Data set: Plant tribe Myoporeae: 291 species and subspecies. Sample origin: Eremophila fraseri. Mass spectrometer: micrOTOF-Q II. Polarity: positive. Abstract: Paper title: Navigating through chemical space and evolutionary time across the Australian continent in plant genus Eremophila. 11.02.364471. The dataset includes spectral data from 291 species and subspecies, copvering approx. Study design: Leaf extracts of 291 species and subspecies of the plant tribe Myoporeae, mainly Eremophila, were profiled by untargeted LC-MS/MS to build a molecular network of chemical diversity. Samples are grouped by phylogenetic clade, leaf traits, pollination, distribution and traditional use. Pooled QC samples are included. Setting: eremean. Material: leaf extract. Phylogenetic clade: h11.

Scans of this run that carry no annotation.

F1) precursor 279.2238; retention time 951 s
mz | int
:--- | :---
159.115 | 5
149.132 | 6
135.115 | 6
123.117 | 6
121.104 | 6
119.085 | 6
109.100 | 24
107.084 | 11
105.069 | 6
96.087 | 9
95.085 | 91
93.069 | 15
82.073 | 6
81.069 | 90
79.053 | 10
69.069 | 8
68.056 | 11
67.053 | 100

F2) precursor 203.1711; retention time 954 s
mz | int
:--- | :---
161.128 | 9
148.121 | 16
147.116 | 57
145.098 | 15
133.098 | 45
131.084 | 12
121.099 | 9
119.086 | 46
107.084 | 14
106.071 | 13
105.069 | 100
95.085 | 18
93.068 | 31
91.052 | 41
81.072 | 35
79.052 | 17
69.074 | 10
67.052 | 20

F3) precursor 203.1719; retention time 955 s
mz | int
:--- | :---
161.133 | 18
148.121 | 13
147.117 | 69
145.103 | 11
133.100 | 50
121.101 | 11
119.085 | 77
109.101 | 20
107.086 | 17
105.069 | 100
95.085 | 29
93.069 | 18
91.054 | 48
83.086 | 9
81.069 | 31
79.054 | 19
69.068 | 13
67.055 | 17

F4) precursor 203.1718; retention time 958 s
mz | int
:--- | :---
161.131 | 15
147.117 | 47
145.101 | 9
133.101 | 42
121.101 | 11
120.090 | 7
119.086 | 45
109.101 | 20
107.085 | 19
106.072 | 10
105.069 | 100
95.085 | 35
93.069 | 16
91.054 | 39
81.069 | 22
79.053 | 19
69.069 | 11
67.053 | 20

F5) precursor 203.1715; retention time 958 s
mz | int
:--- | :---
161.133 | 12
148.119 | 9
147.117 | 49
145.101 | 10
133.101 | 35
121.101 | 15
119.085 | 52
117.071 | 8
109.100 | 14
107.085 | 18
105.069 | 100
95.085 | 31
93.069 | 21
91.053 | 42
81.069 | 25
79.054 | 16
69.069 | 9
67.055 | 13

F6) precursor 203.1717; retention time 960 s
mz | int
:--- | :---
161.131 | 15
148.120 | 11
147.117 | 59
145.101 | 9
133.100 | 38
121.101 | 15
119.085 | 50
109.101 | 19
107.084 | 22
106.073 | 10
105.069 | 100
95.086 | 22
93.070 | 20
91.054 | 45
81.070 | 27
79.053 | 14
69.071 | 15
67.054 | 19

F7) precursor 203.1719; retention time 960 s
mz | int
:--- | :---
161.132 | 12
147.116 | 58
145.100 | 14
133.100 | 44
131.085 | 12
121.100 | 12
119.085 | 47
117.069 | 8
109.102 | 17
107.085 | 18
105.069 | 100
95.085 | 37
93.070 | 23
91.054 | 48
81.069 | 25
79.055 | 10
69.070 | 10
67.054 | 11

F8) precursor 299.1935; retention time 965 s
mz | int
:--- | :---
257.144 | 5
243.133 | 6
229.122 | 10
217.112 | 5
216.110 | 6
215.106 | 37
192.108 | 19
191.107 | 100
189.091 | 17
177.088 | 16
173.097 | 9
163.075 | 11
137.062 | 6
119.105 | 6
110.108 | 7
109.100 | 57
69.067 | 7
67.054 | 6

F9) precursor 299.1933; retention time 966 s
mz | int
:--- | :---
256.155 | 8
243.138 | 9
229.120 | 9
217.128 | 9
216.111 | 9
215.108 | 34
201.117 | 7
192.109 | 15
191.107 | 100
189.091 | 17
177.090 | 15
175.071 | 9
173.097 | 7
163.074 | 6
123.115 | 7
109.101 | 73
95.084 | 6
67.055 | 8

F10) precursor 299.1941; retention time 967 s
mz | int
:--- | :---
258.156 | 7
257.152 | 7
243.140 | 6
229.121 | 10
217.120 | 10
216.109 | 10
215.104 | 51
203.107 | 6
192.108 | 18
191.107 | 100
189.088 | 13
177.091 | 9
175.076 | 7
137.062 | 8
133.097 | 8
109.101 | 70
69.067 | 12
67.055 | 17

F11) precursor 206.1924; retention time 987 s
mz | int
:--- | :---
149.131 | 16
135.114 | 16
123.114 | 18
121.101 | 27
109.100 | 47
108.087 | 5
107.085 | 40
96.090 | 7
95.086 | 100
94.072 | 5
93.069 | 59
91.052 | 19
83.083 | 6
81.069 | 53
79.055 | 23
77.038 | 12
69.072 | 12
67.055 | 16

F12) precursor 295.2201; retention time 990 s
mz | int
:--- | :---
165.125 | 27
161.132 | 22
151.110 | 75
133.101 | 26
121.102 | 26
109.065 | 29
107.086 | 45
105.070 | 25
95.087 | 29
95.050 | 66
93.069 | 58
91.054 | 23
83.048 | 47
81.069 | 82
81.033 | 100
79.055 | 35
69.069 | 55
67.053 | 70

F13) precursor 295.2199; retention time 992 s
mz | int
:--- | :---
165.127 | 36
151.112 | 68
133.100 | 33
121.101 | 28
109.102 | 30
107.085 | 49
105.070 | 42
95.084 | 44
95.050 | 73
93.072 | 36
91.054 | 38
83.085 | 22
83.049 | 31
81.070 | 95
81.033 | 100
79.056 | 29
69.070 | 59
67.054 | 67

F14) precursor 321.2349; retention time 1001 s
mz | int
:--- | :---
201.161 | 66
161.131 | 60
149.132 | 31
147.115 | 43
145.101 | 47
137.094 | 35
135.117 | 55
133.101 | 50
131.086 | 37
123.115 | 47
121.101 | 77
119.086 | 40
109.100 | 69
107.084 | 91
105.069 | 53
95.086 | 84
93.070 | 84
81.070 | 100

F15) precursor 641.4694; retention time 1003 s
mz | int
:--- | :---
322.243 | 8
321.242 | 34
305.238 | 2
304.234 | 22
303.230 | 100
286.224 | 7
285.219 | 31
267.207 | 9
257.222 | 3
219.169 | 3
203.177 | 2
201.163 | 11
179.144 | 3
161.130 | 2
123.115 | 2

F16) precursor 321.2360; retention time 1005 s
mz | int
:--- | :---
201.163 | 56
161.132 | 48
159.116 | 29
149.131 | 29
147.116 | 29
145.101 | 39
135.116 | 53
133.101 | 41
123.116 | 34
121.100 | 54
119.085 | 42
109.100 | 61
107.085 | 68
105.069 | 46
95.085 | 83
93.069 | 66
83.048 | 30
81.069 | 100

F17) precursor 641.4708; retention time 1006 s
mz | int
:--- | :---
322.245 | 8
321.241 | 35
305.237 | 2
304.234 | 21
303.231 | 100
286.224 | 6
285.220 | 29
267.210 | 8
257.226 | 3
201.164 | 10
179.142 | 3
163.111 | 2

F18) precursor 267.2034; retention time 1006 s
mz | int
:--- | :---
225.161 | 78
211.146 | 100
209.127 | 39
197.132 | 73
185.133 | 71
183.120 | 78
173.135 | 36
171.114 | 60
169.103 | 88
159.117 | 50
157.099 | 41
155.086 | 47
145.101 | 77
143.085 | 60
133.101 | 53
131.086 | 58
105.069 | 68
95.086 | 61

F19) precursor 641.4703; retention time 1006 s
mz | int
:--- | :---
322.245 | 8
321.241 | 36
305.236 | 2
304.234 | 22
303.231 | 100
286.222 | 7
285.220 | 28
267.210 | 8
257.226 | 3
219.172 | 2
203.178 | 2
201.163 | 8
179.142 | 3
161.132 | 2

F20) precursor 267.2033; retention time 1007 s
mz | int
:--- | :---
225.162 | 51
211.144 | 92
197.133 | 100
185.131 | 53
183.114 | 98
171.116 | 56
169.102 | 87
159.116 | 38
157.102 | 51
155.087 | 68
147.115 | 38
145.101 | 69
143.083 | 58
133.100 | 43
131.084 | 68
119.084 | 38
107.084 | 43
105.066 | 67

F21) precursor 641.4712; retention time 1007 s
mz | int
:--- | :---
322.244 | 7
321.241 | 34
305.236 | 2
304.234 | 21
303.231 | 100
286.224 | 6
285.220 | 29
267.211 | 7
257.225 | 3
201.163 | 8
179.142 | 2

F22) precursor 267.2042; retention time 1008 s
mz | int
:--- | :---
225.162 | 82
211.143 | 100
197.132 | 93
185.131 | 37
183.112 | 93
173.132 | 41
171.118 | 62
169.101 | 59
159.117 | 58
157.100 | 38
145.100 | 57
133.102 | 46
131.085 | 38
107.084 | 33
105.068 | 34
95.084 | 37
93.067 | 35
81.069 | 36

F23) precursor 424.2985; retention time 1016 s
mz | int
:--- | :---
319.225 | 29
302.224 | 17
301.214 | 100
283.206 | 54
255.213 | 38
245.151 | 18
213.160 | 15
199.148 | 16
173.129 | 15
147.113 | 15
145.097 | 15
135.119 | 18
133.099 | 15
121.102 | 29
109.097 | 18
107.085 | 16
95.087 | 19
81.067 | 20

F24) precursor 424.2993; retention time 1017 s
mz | int
:--- | :---
319.224 | 53
302.218 | 25
301.215 | 100
284.211 | 13
283.205 | 59
273.218 | 18
265.198 | 19
256.209 | 16
255.206 | 27
199.146 | 36
163.141 | 15
145.099 | 13
123.114 | 14
121.100 | 28
109.100 | 28
107.088 | 15
93.070 | 18
81.069 | 14

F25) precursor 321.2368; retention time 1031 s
mz | int
:--- | :---
201.164 | 62
161.132 | 50
159.117 | 32
149.133 | 39
147.116 | 39
145.102 | 46
137.096 | 32
135.116 | 62
133.101 | 61
131.086 | 33
121.100 | 91
119.085 | 48
109.102 | 88
107.085 | 82
105.068 | 41
95.085 | 100
93.069 | 91
81.069 | 91

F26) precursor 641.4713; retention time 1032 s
mz | int
:--- | :---
322.246 | 13
321.239 | 30
304.234 | 11
303.228 | 100
286.223 | 5
285.214 | 23
275.233 | 4
267.210 | 8
257.219 | 4
202.166 | 4
201.158 | 7
175.153 | 4
163.146 | 4
163.107 | 4
161.141 | 5
149.094 | 4
133.106 | 4
109.101 | 6

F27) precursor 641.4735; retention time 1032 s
mz | int
:--- | :---
322.250 | 9
321.243 | 35
320.218 | 5
305.237 | 5
304.237 | 18
303.230 | 100
286.266 | 5
286.223 | 11
285.218 | 36
267.203 | 5
201.165 | 13
197.128 | 4
179.146 | 4
162.122 | 5
151.118 | 6
149.154 | 5
121.101 | 5
97.111 | 5

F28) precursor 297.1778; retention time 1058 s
mz | int
:--- | :---
191.107 | 18
190.095 | 27
189.090 | 77
174.066 | 35
162.099 | 13
161.095 | 100
145.102 | 12
143.085 | 57
133.099 | 11
128.062 | 13
109.101 | 54
108.093 | 34
107.085 | 26
105.070 | 14
93.071 | 18
91.052 | 9
69.032 | 39
67.056 | 10

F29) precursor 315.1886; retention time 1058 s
mz | int
:--- | :---
297.182 | 9
241.124 | 9
191.105 | 30
190.094 | 22
189.091 | 100
174.068 | 11
162.096 | 9
161.095 | 44
145.097 | 9
144.091 | 8
143.087 | 17
137.056 | 8
109.101 | 50
107.084 | 17
105.071 | 8
95.081 | 6
93.068 | 9
69.032 | 9

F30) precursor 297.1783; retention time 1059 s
mz | int
:--- | :---
191.105 | 25
190.095 | 9
189.090 | 100
174.070 | 29
171.081 | 12
162.100 | 10
161.096 | 81
145.099 | 11
143.085 | 53
133.100 | 14
119.051 | 7
109.101 | 48
108.092 | 36
107.084 | 40
105.069 | 14
93.069 | 14
79.053 | 11
69.034 | 25
